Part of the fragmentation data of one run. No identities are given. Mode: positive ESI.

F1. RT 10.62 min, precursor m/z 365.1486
90.9763, 0.656; 158.9626, 0.590; 226.9252, 0.065; 226.9521, 1.000; 243.0995, 0.047
305.2123, 0.054

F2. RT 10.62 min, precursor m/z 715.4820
87.0429, 0.137; 158.9669, 0.232; 163.0013, 0.130; 226.9520, 0.489; 430.9167, 0.132
700.1479, 0.192; 711.8115, 0.254; 713.0355, 0.137; 713.3897, 0.132; 715.4819, 1.000

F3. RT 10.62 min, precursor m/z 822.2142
226.9533, 0.267; 362.9266, 0.106; 430.9072, 0.122; 706.4889, 0.165; 802.8862, 0.130
803.2272, 0.276; 803.9189, 0.102; 818.9049, 0.108; 820.5751, 0.234; 822.2252, 1.000

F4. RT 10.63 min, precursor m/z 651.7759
158.9660, 0.076; 226.9526, 0.142; 243.9403, 0.056; 337.1036, 1.000; 338.1071, 0.222
339.1115, 0.058; 648.0993, 0.066; 648.4355, 0.056; 649.4455, 0.104; 651.7728, 0.176

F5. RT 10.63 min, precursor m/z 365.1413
90.9769, 0.823; 158.9636, 0.812; 158.9990, 0.064; 162.9976, 0.101; 226.9523, 1.000
227.9546, 0.046

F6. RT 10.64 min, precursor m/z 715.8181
158.9654, 0.117; 226.9528, 0.168; 362.9237, 0.073; 430.9051, 0.066; 447.9014, 0.134
647.5609, 0.107; 679.4600, 0.062; 712.4793, 0.165; 713.1056, 0.090; 715.8220, 1.000

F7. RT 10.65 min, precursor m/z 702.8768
158.9647, 0.248; 175.1305, 0.165; 226.9515, 1.000; 305.8715, 0.194; 362.9258, 0.338
430.9115, 0.961; 438.2823, 0.186; 467.8058, 0.194; 496.3291, 0.315; 699.9737, 0.161

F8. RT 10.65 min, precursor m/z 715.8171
158.9584, 0.155; 185.1191, 0.104; 226.9462, 0.286; 362.9288, 0.098; 437.7821, 0.155
447.8960, 0.157; 515.8994, 0.106; 583.8842, 0.135; 711.8279, 0.104; 715.8195, 1.000

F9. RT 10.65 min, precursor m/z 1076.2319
226.9523, 0.414; 430.9115, 0.289; 566.8935, 0.074; 770.8438, 0.076; 1047.7073, 0.204
1047.7632, 0.123; 1048.2316, 0.214; 1048.6964, 0.090; 1048.7561, 0.133; 1076.2235, 1.000

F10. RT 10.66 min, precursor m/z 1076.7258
158.9666, 0.090; 226.9507, 0.657; 362.9267, 0.132; 430.9060, 0.086; 702.8638, 0.070
1047.7180, 0.257; 1048.2262, 0.281; 1073.7550, 0.078; 1074.7885, 0.121; 1076.7308, 1.000

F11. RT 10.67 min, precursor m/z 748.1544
226.9522, 0.534; 706.1557, 0.307; 706.4807, 0.603; 709.3785, 0.320; 724.8104, 0.463
725.1497, 0.627; 725.4966, 0.934; 725.8287, 1.000; 726.1520, 0.458; 726.5048, 0.376

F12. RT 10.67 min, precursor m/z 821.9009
158.9615, 0.110; 226.9496, 0.538; 706.8184, 0.083; 725.1575, 0.100; 802.8773, 0.193
803.5640, 0.172; 806.5576, 0.084; 818.8950, 0.081; 819.2820, 0.078; 821.8917, 1.000

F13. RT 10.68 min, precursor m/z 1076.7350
87.0430, 0.087; 226.9482, 0.284; 362.9258, 0.090; 430.9113, 0.096; 770.8369, 0.061
1047.7227, 0.149; 1048.2389, 0.158; 1048.7238, 0.088; 1073.2396, 0.070; 1076.7284, 1.000

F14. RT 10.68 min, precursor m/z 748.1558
226.9488, 0.420; 706.1432, 0.368; 706.4877, 0.251; 724.8123, 0.698; 725.1525, 1.000
725.4942, 0.426; 725.8239, 0.836; 726.1570, 0.303; 726.5015, 0.385; 744.4929, 0.269

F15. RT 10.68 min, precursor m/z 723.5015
226.9512, 0.202; 325.2018, 0.119; 447.9047, 0.186; 685.4354, 1.000; 686.4407, 0.459
706.1479, 0.626; 706.4731, 0.414; 706.8110, 0.152; 720.4788, 0.141; 723.4992, 0.117

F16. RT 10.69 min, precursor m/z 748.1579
226.9516, 0.287; 270.9765, 0.178; 706.4862, 0.336; 706.8175, 0.184; 724.8090, 0.392
725.1530, 0.717; 725.4978, 1.000; 725.8356, 0.601; 726.1688, 0.527; 726.4990, 0.206

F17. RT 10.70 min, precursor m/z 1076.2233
226.9524, 0.148; 294.9375, 0.060; 430.9161, 0.072; 431.9147, 0.058; 498.8930, 0.058
566.8919, 0.047; 634.8735, 0.047; 1047.7281, 0.093; 1048.2434, 0.078; 1076.2289, 1.000

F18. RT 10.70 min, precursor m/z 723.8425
226.9487, 0.324; 685.4360, 0.791; 686.4420, 0.344; 706.1521, 1.000; 706.4850, 0.712
706.8249, 0.258; 709.8184, 0.117; 720.4861, 0.090; 721.5195, 0.093; 723.8449, 0.224

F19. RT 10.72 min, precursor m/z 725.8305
685.4338, 0.158; 686.4363, 0.052; 706.1464, 0.138; 706.4791, 0.151; 706.8196, 0.086
707.1497, 0.029; 723.5001, 0.027; 723.8519, 0.028; 724.1786, 0.031; 725.8309, 1.000

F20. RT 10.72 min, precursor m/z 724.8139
87.0439, 0.039; 685.4357, 0.329; 686.4388, 0.189; 687.4316, 0.047; 706.1550, 0.201
706.4845, 0.269; 706.8199, 0.186; 707.1641, 0.064; 723.1630, 0.056; 724.8154, 1.000

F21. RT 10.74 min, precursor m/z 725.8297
685.4349, 0.106; 686.4338, 0.039; 706.1478, 0.059; 706.4834, 0.085; 706.8172, 0.036
723.4874, 0.020; 723.8340, 0.029; 724.1702, 0.029; 724.2505, 0.024; 725.8300, 1.000

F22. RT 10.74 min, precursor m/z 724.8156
87.0417, 0.042; 99.0816, 0.040; 685.4327, 0.382; 686.4294, 0.142; 687.4392, 0.048
706.1569, 0.178; 706.4818, 0.148; 706.8181, 0.112; 707.1421, 0.041; 724.8176, 1.000

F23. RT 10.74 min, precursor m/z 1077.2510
158.9619, 0.053; 226.9506, 0.269; 362.9223, 0.073; 430.9098, 0.051; 1047.7213, 0.056
1048.2185, 0.063; 1052.7219, 0.049; 1074.2703, 0.040; 1075.7245, 0.724; 1077.2426, 1.000

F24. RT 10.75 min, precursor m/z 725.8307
267.1805, 0.013; 325.2172, 0.015; 685.4322, 0.089; 686.4358, 0.044; 706.1538, 0.057
706.4827, 0.046; 706.8214, 0.034; 707.1592, 0.015; 724.1829, 0.015; 725.8325, 1.000

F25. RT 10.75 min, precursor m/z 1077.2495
226.9511, 0.221; 362.9248, 0.081; 430.9117, 0.081; 498.9058, 0.035; 1053.2144, 0.057
1053.7039, 0.042; 1074.6907, 0.036; 1074.7676, 0.037; 1075.7271, 0.367; 1077.2506, 1.000

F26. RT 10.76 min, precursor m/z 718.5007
87.0434, 0.235; 158.9621, 0.264; 226.9520, 0.364; 409.2662, 0.247; 505.3318, 0.230
715.4815, 1.000; 715.8189, 0.853; 716.1470, 0.580; 716.4991, 0.249; 716.8276, 0.226

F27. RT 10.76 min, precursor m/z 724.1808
561.3522, 0.149; 679.4582, 0.124; 685.4346, 1.000; 686.4339, 0.566; 706.1557, 0.410
706.4880, 0.267; 706.8177, 0.286; 709.8157, 0.134; 721.5032, 0.199; 724.1835, 0.277

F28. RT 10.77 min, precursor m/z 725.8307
685.4341, 0.055; 686.4376, 0.025; 706.1472, 0.045; 706.4818, 0.028; 706.8168, 0.018
707.1560, 0.012; 723.4963, 0.011; 724.1718, 0.015; 724.2438, 0.010; 725.8311, 1.000

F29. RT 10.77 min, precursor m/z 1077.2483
226.9504, 0.209; 362.9252, 0.078; 430.9146, 0.049; 566.8782, 0.029; 702.8759, 0.041
1048.2192, 0.031; 1074.7499, 0.040; 1075.5645, 0.029; 1075.7217, 0.309; 1077.2461, 1.000

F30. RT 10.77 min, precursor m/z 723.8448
226.9497, 0.254; 445.2789, 0.155; 447.2847, 0.199; 677.4476, 0.138; 685.4345, 1.000
686.4308, 0.473; 706.1587, 0.296; 720.9666, 0.138; 721.5044, 0.284; 723.8367, 0.171

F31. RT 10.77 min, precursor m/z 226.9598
90.9760, 1.000; 158.9632, 0.429

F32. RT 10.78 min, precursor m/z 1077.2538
226.9505, 0.205; 362.9283, 0.057; 430.9140, 0.076; 770.8503, 0.038; 838.8335, 0.021
1047.7281, 0.029; 1053.2294, 0.032; 1074.2366, 0.022; 1075.7195, 0.233; 1077.2473, 1.000

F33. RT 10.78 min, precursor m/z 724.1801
226.9527, 0.278; 380.2464, 0.121; 525.3552, 0.164; 621.4115, 0.189; 679.4665, 0.134
685.4347, 1.000; 686.4417, 0.474; 706.1485, 0.324; 706.4828, 0.274; 721.4974, 0.251

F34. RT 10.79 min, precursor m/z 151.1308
134.0970, 0.129; 135.1037, 0.809; 136.1067, 0.088; 151.1307, 1.000

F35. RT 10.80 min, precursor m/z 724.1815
213.1142, 0.124; 226.9531, 0.228; 267.1740, 0.185; 325.2170, 0.212; 409.7725, 0.123
583.8953, 0.127; 685.4370, 1.000; 686.4349, 0.390; 720.4843, 0.184; 724.1803, 0.238

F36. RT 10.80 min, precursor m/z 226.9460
90.9767, 1.000; 158.9625, 0.249

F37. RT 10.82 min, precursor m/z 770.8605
158.9654, 0.470; 226.9511, 1.000; 362.9262, 0.345; 430.9131, 0.502; 498.9009, 0.505
566.8868, 0.313; 725.4981, 0.246; 725.8315, 0.263; 726.1759, 0.228; 769.1849, 0.383

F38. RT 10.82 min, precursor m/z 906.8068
158.9658, 0.245; 226.9511, 1.000; 294.9374, 0.090; 362.9247, 0.483; 430.9171, 0.283
498.9005, 0.101; 634.8749, 0.117; 702.8620, 0.142; 770.8459, 0.223; 902.6052, 0.177

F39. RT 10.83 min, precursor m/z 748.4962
226.9482, 0.064; 430.9110, 0.053; 725.1623, 0.050; 725.4982, 0.855; 725.8330, 1.000
726.1641, 0.658; 726.4985, 0.399; 726.8356, 0.124; 744.8298, 0.067; 745.4967, 0.073

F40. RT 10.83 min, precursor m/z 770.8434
226.9498, 1.000; 362.9320, 0.222; 430.9138, 0.209; 498.9011, 0.255; 566.8868, 0.155
725.4980, 0.245; 725.8292, 0.323; 726.1673, 0.164; 726.4977, 0.134; 769.1864, 0.137

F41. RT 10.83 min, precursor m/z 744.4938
200.9528, 0.076; 226.9533, 0.106; 724.8288, 0.052; 725.1542, 0.056; 725.4953, 0.936
725.8301, 1.000; 726.1640, 0.611; 726.4985, 0.166; 726.8388, 0.097; 744.4891, 0.156

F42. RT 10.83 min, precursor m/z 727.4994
725.4973, 0.770; 725.8316, 1.000

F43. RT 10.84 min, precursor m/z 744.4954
226.9513, 0.066; 430.9158, 0.042; 725.4998, 0.733; 725.8340, 1.000; 726.1689, 0.595
726.5037, 0.177; 727.1514, 0.042; 744.5002, 0.261

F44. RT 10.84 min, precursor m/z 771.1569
158.9639, 0.298; 226.9516, 1.000; 362.9216, 0.371; 430.9145, 0.210; 498.8964, 0.391
566.8853, 0.178; 725.4997, 0.365; 725.8356, 0.298; 726.1600, 0.240; 769.5214, 0.197

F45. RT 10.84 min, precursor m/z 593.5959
90.9786, 0.166; 226.9508, 0.411; 310.3093, 1.000; 311.3080, 0.116; 327.3354, 0.350
362.9261, 0.116; 590.3923, 0.131; 591.3657, 0.131; 591.4062, 0.111; 593.6019, 0.557

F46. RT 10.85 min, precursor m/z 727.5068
725.4976, 0.772; 725.8331, 1.000

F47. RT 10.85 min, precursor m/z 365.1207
90.9767, 0.797; 158.9626, 1.000; 226.9511, 0.779; 227.9500, 0.103; 243.0979, 0.100
244.1129, 0.041; 318.2899, 0.066; 363.2447, 0.047

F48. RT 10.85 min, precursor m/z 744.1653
226.9395, 0.042; 725.5024, 0.773; 725.8378, 1.000; 726.1689, 0.545; 726.5029, 0.190
744.1632, 0.349

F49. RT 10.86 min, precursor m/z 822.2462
158.9628, 0.216; 226.9473, 0.549; 498.9144, 0.172; 615.5707, 0.133; 786.0250, 0.128
807.1724, 0.133; 818.6131, 0.126; 818.8928, 0.112; 820.5593, 0.233; 822.2364, 1.000

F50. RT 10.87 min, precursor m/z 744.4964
226.9530, 0.070; 725.1478, 0.060; 725.4978, 0.928; 725.8314, 1.000; 726.1684, 0.629
726.5052, 0.345; 726.8347, 0.069; 744.4957, 0.371

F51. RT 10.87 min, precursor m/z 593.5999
90.9779, 0.110; 158.9615, 0.169; 226.9529, 0.322; 309.3222, 0.266; 310.3122, 1.000
311.3170, 0.232; 327.3346, 0.229; 340.3573, 0.164; 591.3668, 0.195; 593.6017, 0.599

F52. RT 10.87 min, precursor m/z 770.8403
158.9628, 0.221; 226.9518, 1.000; 362.9247, 0.139; 430.9094, 0.132; 498.9029, 0.231
566.8895, 0.131; 725.4907, 0.206; 725.8342, 0.246; 726.1696, 0.282; 769.1824, 0.122

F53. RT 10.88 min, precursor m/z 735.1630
158.9636, 0.203; 226.9494, 1.000; 362.9288, 0.156; 421.2427, 0.102; 430.9149, 0.268
690.4450, 0.102; 723.9805, 0.114; 731.4991, 0.154; 732.8337, 0.108; 733.4986, 0.217

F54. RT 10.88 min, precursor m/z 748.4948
725.4988, 0.839; 725.8318, 1.000; 726.1674, 0.572; 726.5007, 0.300; 726.8429, 0.129
744.5002, 0.076; 744.8392, 0.119; 745.1731, 0.131; 745.5048, 0.042

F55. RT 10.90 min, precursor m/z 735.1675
158.9639, 0.302; 226.9509, 1.000; 362.9297, 0.358; 430.9136, 0.227; 566.8923, 0.103
689.4528, 0.139; 731.4838, 0.086; 732.1661, 0.142; 733.5109, 0.142; 735.1648, 0.619

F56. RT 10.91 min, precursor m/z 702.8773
158.9644, 0.314; 226.9513, 1.000; 362.9252, 0.237; 365.1367, 0.069; 430.9148, 0.511
498.8965, 0.070; 566.8868, 0.070; 698.9460, 0.055; 699.4779, 0.135; 699.9622, 0.112

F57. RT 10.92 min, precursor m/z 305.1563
79.0973, 0.017; 91.0558, 0.024; 113.0587, 0.022; 212.2363, 0.058; 241.1368, 0.023
259.1351, 0.019; 287.8871, 0.024; 303.0287, 0.029; 303.1419, 0.034; 305.1570, 1.000

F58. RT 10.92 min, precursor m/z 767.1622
101.0718, 0.404; 158.9635, 0.424; 226.9527, 1.000; 362.9277, 0.302; 498.9009, 0.219
725.5014, 0.461; 725.8381, 0.395; 744.1658, 0.228; 744.4996, 0.472; 745.1695, 0.234

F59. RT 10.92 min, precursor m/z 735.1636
158.9638, 0.226; 226.9511, 1.000; 362.9264, 0.139; 430.9118, 0.276; 431.9255, 0.087
664.4653, 0.088; 689.4568, 0.099; 698.4546, 0.078; 733.5015, 0.329; 735.1686, 0.578

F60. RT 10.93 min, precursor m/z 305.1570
91.0564, 0.057; 102.1288, 0.023; 136.1119, 0.019; 158.9641, 0.024; 212.2377, 0.021
213.2425, 0.017; 236.9959, 0.021; 303.0997, 0.026; 303.1346, 0.029; 305.1581, 1.000

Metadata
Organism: Homo sapiens
Mass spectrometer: maXis
Study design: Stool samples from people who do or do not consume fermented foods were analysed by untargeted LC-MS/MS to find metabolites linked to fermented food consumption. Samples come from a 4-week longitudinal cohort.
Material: feces
Title: Danone fermentation study
Tags: fecal, fermentation, fermented foods
